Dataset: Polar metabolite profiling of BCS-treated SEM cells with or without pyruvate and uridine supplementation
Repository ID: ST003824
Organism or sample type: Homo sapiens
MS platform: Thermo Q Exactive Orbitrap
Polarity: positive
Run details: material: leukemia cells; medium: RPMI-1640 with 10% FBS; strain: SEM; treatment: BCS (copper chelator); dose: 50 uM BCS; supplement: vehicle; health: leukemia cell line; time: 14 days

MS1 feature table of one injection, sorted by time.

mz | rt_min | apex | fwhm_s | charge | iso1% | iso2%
438.830 | 17.96 | 2.2e5 | 25 | - | - | -
173.078 | 17.96 | 2.1e5 | 26 | - | - | -
185.114 | 17.96 | 2.1e5 | 26 | - | - | -
488.867 | 17.96 | 2.0e5 | 25 | - | - | -
593.328 | 17.96 | 1.9e5 | 22 | - | - | -
317.914 | 17.96 | 1.7e5 | 22 | - | - | -
80.084 | 17.96 | 1.6e5 | 18 | - | - | -
668.789 | 17.96 | 1.5e5 | 12 | - | - | -
316.905 | 17.96 | 1.3e5 | 12 | - | - | -
85.219 | 17.96 | 1.1e5 | 26 | - | - | -
91.420 | 17.96 | 1.1e5 | 10 | - | - | -
82.088 | 17.96 | 1.0e5 | 16 | - | - | -
895.777 | 17.99 | 5.6e5 | 20 | 1 | 27 | -
526.829 | 17.99 | 5.2e5 | 22 | - | - | -
292.875 | 17.99 | 5.1e5 | 22 | - | - | -
824.759 | 17.99 | 5.0e5 | 20 | - | - | -
601.845 | 17.99 | 4.8e5 | 23 | - | - | -
972.712 | 17.99 | 4.4e5 | 16 | - | - | -
128.962 | 17.99 | 3.7e5 | 31 | - | - | -
908.739 | 17.99 | 3.4e5 | 20 | - | - | -
717.825 | 17.99 | 3.2e5 | 25 | - | - | -
316.919 | 17.99 | 3.2e5 | 26 | - | - | -
994.695 | 17.99 | 3.0e5 | 25 | - | - | -
750.293 | 17.99 | 2.6e5 | 19 | 2 | 111 | -
466.853 | 17.99 | 2.3e5 | 26 | - | - | -
332.914 | 17.99 | 2.1e5 | 22 | - | - | -
442.899 | 17.99 | 2.0e5 | 19 | - | - | -
75.200 | 17.99 | 1.9e5 | 15 | - | - | -
266.943 | 17.99 | 1.8e5 | 19 | - | - | -
856.257 | 17.99 | 1.7e5 | 18 | - | - | -
635.316 | 17.99 | 1.5e5 | 25 | - | - | -
261.130 | 17.99 | 1.5e5 | 10 | - | - | -
926.778 | 17.99 | 1.4e5 | 18 | - | - | -
234.898 | 17.99 | 1.4e5 | 7 | - | - | -
70.315 | 17.99 | 1.4e5 | 25 | - | - | -
484.841 | 17.99 | 1.4e5 | 19 | - | - | -
646.807 | 17.99 | 1.3e5 | 12 | - | - | -
93.863 | 17.99 | 1.1e5 | 7 | - | - | -
939.744 | 18.01 | 6.3e5 | 16 | - | - | -
897.750 | 18.01 | 6.2e5 | 19 | - | - | -
